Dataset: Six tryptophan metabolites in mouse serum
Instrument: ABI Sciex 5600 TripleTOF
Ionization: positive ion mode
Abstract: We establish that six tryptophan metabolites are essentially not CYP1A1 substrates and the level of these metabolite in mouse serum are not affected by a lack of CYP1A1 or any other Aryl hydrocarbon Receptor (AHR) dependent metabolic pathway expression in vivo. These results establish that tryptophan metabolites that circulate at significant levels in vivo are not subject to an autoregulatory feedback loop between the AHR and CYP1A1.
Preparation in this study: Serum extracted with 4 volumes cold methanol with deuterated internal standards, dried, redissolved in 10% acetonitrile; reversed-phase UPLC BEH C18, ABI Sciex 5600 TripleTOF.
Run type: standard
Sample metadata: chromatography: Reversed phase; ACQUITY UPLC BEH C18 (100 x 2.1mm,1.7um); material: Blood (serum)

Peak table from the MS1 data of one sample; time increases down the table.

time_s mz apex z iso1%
544 760.5839 1.0e2 - -
544 132.9630 6.8e1 - -
544 253.9101 6.4e1 - -
544 337.1631 6.4e1 - -
544 223.0947 6.0e1 - -
544 117.9590 6.0e1 - -
544 286.9191 5.9e1 - -
544 123.0973 5.0e1 - -
547 786.6010 2.1e2 - -
547 139.1110 1.4e2 - -
547 171.0992 1.2e2 - -
547 167.0714 1.2e2 - -
547 457.2690 1.1e2 - -
547 131.9674 1.1e2 - -
547 215.1243 8.2e1 - -
547 87.9364 7.1e1 - -
547 293.1740 7.0e1 - -
547 75.0437 5.3e1 - -
547 153.1271 5.0e1 - -
547 353.1562 3.8e1 - -
549 222.1455 1.2e2 - -
549 349.1818 8.7e1 - -
549 369.1887 8.4e1 - -
549 216.0856 4.9e1 - -
552 293.8564 1.8e2 - -
552 261.1303 8.7e1 - -
552 177.0901 6.8e1 - -
552 207.1365 6.1e1 - -
552 199.1681 4.7e1 - -
554 356.2796 9.9e1 - -
554 155.1066 4.8e1 - -
554 223.9901 4.4e1 - -
557 283.1499 4.1e1 - -
560 760.5763 2.9e2 - -
560 253.1792 1.3e2 - -
560 371.1012 8.8e1 - -
560 157.0838 8.8e1 - -
560 237.1467 8.8e1 - -
560 225.1104 7.2e1 - -
560 125.0942 7.0e1 - -
560 155.0024 6.9e1 - -
560 187.9586 5.3e1 - -
560 274.0913 4.6e1 - -
562 173.0787 3.9e2 - -
562 393.2972 2.2e2 - -
562 359.2013 2.2e2 - -
562 341.0951 1.9e2 - -
562 389.2525 1.7e2 - -
562 85.9404 1.6e2 - -
562 255.0577 1.6e2 - -
562 253.1414 1.3e2 - -
562 299.1432 1.3e2 - -
562 295.1527 1.2e2 - -
562 290.8566 1.2e2 - -
562 253.9082 1.2e2 - -
562 332.0976 1.2e2 - -
562 115.9399 1.2e2 - -
562 296.8614 9.6e1 - -
562 481.2552 8.2e1 - -
562 179.1090 8.1e1 - -
562 243.8868 7.3e1 - -
562 229.1403 7.1e1 - -
562 88.0752 6.1e1 - -
562 109.1013 4.9e1 - -
565 223.1342 1.0e2 - -
565 234.0961 7.2e1 - -
565 519.1385 5.9e1 - -
567 275.8871 1.2e2 - -
567 409.2190 5.9e1 - -
570 241.8820 7.2e1 - -
572 307.1530 5.5e1 - -
572 445.1206 5.0e1 - -
572 167.1064 4.6e1 - -
572 249.1475 4.6e1 - -
575 315.1777 2.4e2 - -
575 215.1278 1.3e2 - -
575 336.1297 1.2e2 - -
575 267.1546 1.1e2 - -
575 292.1012 1.0e2 - -
575 293.1358 8.2e1 - -
575 209.0823 6.9e1 - -
575 195.1363 5.1e1 - -
575 187.9240 5.0e1 - -
575 291.1551 4.6e1 - -
575 369.1860 4.6e1 - -
575 260.8873 3.6e1 - -
578 313.1424 2.6e2 - -
578 114.9702 2.0e2 - -
578 237.1098 1.6e2 - -
578 269.1343 1.4e2 - -
578 62.8660 1.4e2 - -
578 323.1820 1.2e2 - -
578 303.8835 1.2e2 - -
578 219.1732 1.2e2 - -
578 225.9145 8.8e1 - -
578 313.8796 6.9e1 - -
578 226.9487 4.7e1 - -
580 253.1042 1.4e2 - -
580 331.8843 1.0e2 - -
580 281.1376 7.2e1 - -
583 361.2328 1.2e2 - -
583 253.1404 1.1e2 - -
583 251.1258 9.3e1 - -
583 256.0794 8.8e1 - -
583 213.1470 6.8e1 - -
583 219.8984 6.6e1 - -
583 207.0992 6.3e1 - -
583 221.1148 6.1e1 - -
583 116.1061 5.6e1 - -
583 263.8979 5.4e1 - -
583 77.9983 4.7e1 - -
583 255.1539 4.1e1 - -
585 335.1251 6.8e2 - -
585 285.1312 2.9e2 - -
585 184.0576 2.5e2 - -
585 301.1405 2.1e2 - -
585 154.9651 1.9e2 - -
585 261.1299 1.8e2 - -
585 171.9919 1.5e2 - -
585 205.0832 1.5e2 - -
585 403.2318 1.0e2 - -
585 158.0960 9.7e1 - -
585 351.1012 8.9e1 - -
585 226.1811 8.3e1 - -
585 103.9557 7.9e1 - -
585 83.9393 7.6e1 - -
585 136.0612 5.7e1 - -
585 52.0052 5.2e1 - -
588 239.1237 8.9e1 - -
588 229.1433 7.8e1 - -
588 199.1320 6.7e1 - -
588 359.2026 5.9e1 - -
588 209.9420 5.4e1 - -
588 377.0923 5.2e1 - -
591 371.1035 9.9e1 - -
591 204.0983 9.2e1 - -
591 265.1774 7.2e1 - -
591 225.9120 7.2e1 - -
591 191.1044 6.6e1 - -
591 373.1819 6.4e1 - -
591 191.9365 5.3e1 - -
591 177.0535 4.6e1 - -
593 249.1110 6.7e1 - -
593 164.1437 3.4e1 - -
596 499.2022 1.9e2 - -
596 367.2669 1.3e2 - -
596 785.5930 9.0e1 - -
598 389.2497 6.0e2 1 22
601 191.1271 5.7e2 - -
601 262.0497 2.8e2 - -
601 73.0281 2.0e2 - -
601 309.1306 1.5e2 - -
601 257.1439 1.0e2 - -
601 519.1370 7.9e1 - -
601 285.8793 7.4e1 - -
601 114.0923 7.3e1 - -
601 245.8932 6.9e1 - -
601 457.2645 6.7e1 - -
601 365.1920 6.3e1 - -
604 186.9558 3.4e2 - -
604 403.1857 2.2e2 - -
604 171.1001 1.4e2 - -
604 301.1404 1.2e2 - -
604 310.1108 1.1e2 - -
604 140.9909 1.0e2 - -
604 153.1280 9.7e1 - -
604 832.5791 9.4e1 - -
604 356.2776 8.0e1 - -
604 227.1267 6.8e1 - -
604 153.0902 6.1e1 - -
604 211.1698 5.9e1 - -
604 211.0957 5.3e1 - -
604 148.9320 3.8e1 - -
604 91.0540 3.4e1 - -
606 425.1676 3.4e2 - -
606 785.5822 1.0e2 - -
606 526.2872 8.1e1 - -
606 295.8514 7.8e1 - -
606 218.9270 6.0e1 - -
606 139.9863 5.5e1 - -
606 226.9520 4.2e1 - -
606 79.9961 4.2e1 - -
606 56.0492 3.5e1 - -
606 94.9652 3.2e1 - -
609 481.2643 7.8e1 - -
611 193.1582 1.5e2 - -
614 371.0997 1.9e2 - -
614 241.8834 1.2e2 - -
614 542.3183 1.1e2 - -
614 279.1585 1.0e2 - -
614 145.9533 9.8e1 - -
614 313.9042 7.8e1 - -
614 327.1490 7.7e1 - -
614 239.1584 7.1e1 - -
614 69.0112 6.4e1 - -
617 257.1360 5.4e2 - -
617 366.1377 3.4e2 - -
617 250.1801 3.0e2 - -
617 156.9653 2.2e2 - -
617 115.9628 2.0e2 - -
617 313.1424 1.7e2 - -
617 177.0908 1.6e2 - -
617 181.0815 1.2e2 - -
617 108.9608 8.1e1 - -
619 780.5472 5.3e2 - -
619 536.1672 2.2e2 - -
619 253.1063 1.9e2 - -
619 341.0934 1.9e2 - -
619 245.1925 1.9e2 - -
619 285.1312 1.9e2 - -
619 499.1968 1.7e2 - -
619 184.8837 1.6e2 - -
619 193.1226 1.3e2 - -
619 129.0524 1.0e2 - -
619 788.6143 9.3e1 - -
619 135.9256 8.6e1 - -
619 233.0787 8.4e1 - -
622 329.1547 2.1e2 - -
622 355.1083 2.1e2 - -
622 392.2873 2.0e2 - -
622 384.3094 1.8e2 - -
622 258.8862 1.6e2 - -
622 253.9057 1.6e2 - -
622 371.3170 1.3e2 - -
622 125.9864 1.1e2 - -
622 235.0950 8.1e1 - -
622 307.1518 6.8e1 - -
622 102.0912 5.0e1 - -
624 351.1008 2.0e2 - -
624 277.1430 1.6e2 - -
624 215.0899 1.3e2 - -
624 237.1474 1.2e2 - -
624 332.0941 1.1e2 - -
624 193.1575 8.7e1 - -
624 223.1709 6.4e1 - -
624 438.2398 4.2e1 - -
627 236.1622 4.4e2 1 14
627 214.1799 1.8e2 - -
627 53.8442 1.1e2 - -
629 327.0775 7.4e1 - -
629 301.0740 6.8e1 - -
629 141.0905 4.3e1 - -
632 301.1609 1.6e2 - -
632 359.2040 6.8e1 - -
635 213.1454 5.1e2 - -
635 305.1590 1.2e2 - -
637 181.0856 6.8e1 - -
637 74.0598 6.4e1 - -
637 221.1513 6.3e1 - -
637 311.1429 5.4e1 - -
637 114.0911 5.2e1 - -
637 219.1723 5.0e1 - -
640 145.9290 2.1e2 - -
640 521.3419 1.5e2 - -
640 356.2789 1.3e2 - -
640 253.1814 1.1e2 - -
640 153.1270 1.0e2 - -
640 295.1504 9.9e1 - -
640 361.2323 9.9e1 - -
640 205.0847 9.1e1 - -
640 363.0731 8.8e1 - -
640 141.0690 7.9e1 - -
640 215.1258 7.6e1 - -
640 234.0943 6.6e1 - -
640 84.4971 6.4e1 - -
640 151.1097 5.3e1 - -
640 61.0075 4.7e1 - -
640 169.1220 4.5e1 - -
642 125.9646 5.6e1 - -
645 181.9253 5.5e1 - -
645 87.9243 3.1e1 - -
645 183.9628 2.9e1 - -
648 227.1243 3.0e2 - -
648 293.8562 1.1e2 - -
648 265.1414 8.7e1 - -
648 401.1598 8.5e1 - -
648 313.9026 6.9e1 - -
648 87.9357 5.9e1 - -
650 261.1088 4.5e2 1 16
650 309.2001 1.7e2 - -
650 309.1315 1.5e2 - -
650 439.2523 1.5e2 - -
650 848.5309 1.4e2 - -
650 134.0804 1.1e2 - -
650 309.1684 1.0e2 - -
650 139.9867 7.3e1 - -
650 499.2055 7.3e1 - -
650 265.1776 6.3e1 - -
650 91.0544 6.0e1 - -
650 132.9622 6.0e1 - -
650 167.1064 5.2e1 - -
650 154.9663 5.1e1 - -
650 281.1363 4.6e1 - -
650 183.1005 4.6e1 - -
653 373.1822 8.2e1 - -
655 398.7605 1.6e2 - -
655 478.2905 1.2e2 - -
655 348.8844 1.2e2 - -
655 481.2561 1.1e2 - -
655 171.0987 9.4e1 - -
655 243.8846 9.2e1 - -
655 253.1404 9.1e1 - -
655 213.0864 8.6e1 - -
655 191.1267 8.5e1 - -
655 397.3823 8.0e1 - -
655 221.1538 5.7e1 - -
655 136.0613 5.1e1 - -
655 417.1606 4.5e1 - -
655 94.9653 4.1e1 - -
658 785.5882 2.1e2 - -
658 314.1465 5.1e1 - -
661 373.2187 4.4e2 1 26
661 233.1500 3.1e2 - -
661 193.1576 2.2e2 - -
661 369.1912 1.3e2 - -
661 356.2771 1.1e2 - -
661 123.0970 9.8e1 - -
661 257.1383 9.4e1 - -
661 249.1102 8.7e1 - -
661 286.9207 8.7e1 - -
661 129.0526 8.5e1 - -
661 221.1152 8.5e1 - -
661 365.1937 8.1e1 - -
661 177.0900 8.1e1 - -
661 142.9665 7.9e1 - -
661 195.1373 6.4e1 - -
661 79.9963 4.6e1 - -
663 848.5423 2.0e2 - -
663 356.2823 1.2e2 - -
663 233.0773 1.1e2 - -
663 183.0691 1.1e2 - -
663 262.8534 9.7e1 - -
663 301.0748 9.6e1 - -
663 337.2313 8.5e1 - -
663 158.0952 7.5e1 - -
663 148.9326 7.0e1 - -
663 125.0918 5.9e1 - -
663 279.1220 5.9e1 - -
663 290.8582 5.5e1 - -
663 537.1651 4.1e1 - -
666 245.0774 1.5e2 - -
666 225.9135 8.6e1 - -
666 191.1043 5.3e1 - -
666 333.2019 4.9e1 - -
668 447.2916 1.8e2 - -
668 363.0759 9.7e1 - -
668 223.0954 5.4e1 - -
671 294.1693 2.1e2 - -
671 55.0065 1.7e2 - -
671 566.3235 6.8e1 - -
671 203.1058 6.0e1 - -
671 161.0598 4.0e1 - -
673 271.0938 4.6e2 - -
673 332.0953 6.0e1 - -
676 112.9553 1.1e3 - -
676 55.0093 2.2e2 - -
676 307.1877 6.7e1 - -
676 239.1264 5.5e1 - -
676 211.0944 5.3e1 - -
679 834.6022 2.7e2 - -
679 275.8887 1.7e2 - -
679 253.1791 1.6e2 - -
679 734.5661 1.4e2 - -
679 548.2723 1.3e2 - -
679 331.2113 1.0e2 - -
679 235.1276 8.0e1 - -
679 234.0957 7.3e1 - -
679 156.0414 7.0e1 - -
679 56.0495 6.1e1 - -
679 98.9973 4.2e1 - -
679 219.1736 4.1e1 - -
681 281.0507 3.9e2 - -
681 481.2648 1.3e2 - -
681 381.1896 4.3e1 - -
681 167.1062 4.2e1 - -
684 309.1323 1.8e2 - -
684 349.1864 1.6e2 - -
684 414.2665 1.3e2 - -
684 371.1001 9.9e1 - -
684 256.0787 9.6e1 - -
684 191.9341 9.2e1 - -
684 225.1100 8.3e1 - -
684 77.3425 6.4e1 - -
684 412.7745 6.2e1 - -
684 159.1139 6.2e1 - -
684 235.0969 5.7e1 - -
684 227.1281 5.5e1 - -
684 115.9391 5.4e1 - -
684 141.0685 5.2e1 - -
684 102.0912 4.4e1 - -
684 79.0206 3.9e1 - -
686 237.1470 7.9e1 - -
686 348.8861 7.1e1 - -
689 323.1812 7.5e1 - -
689 257.1425 6.7e1 - -
692 377.0911 8.4e1 - -
694 128.9504 3.1e2 - -
694 207.1351 1.3e2 - -
694 110.9597 1.3e2 - -
694 441.2080 1.2e2 - -
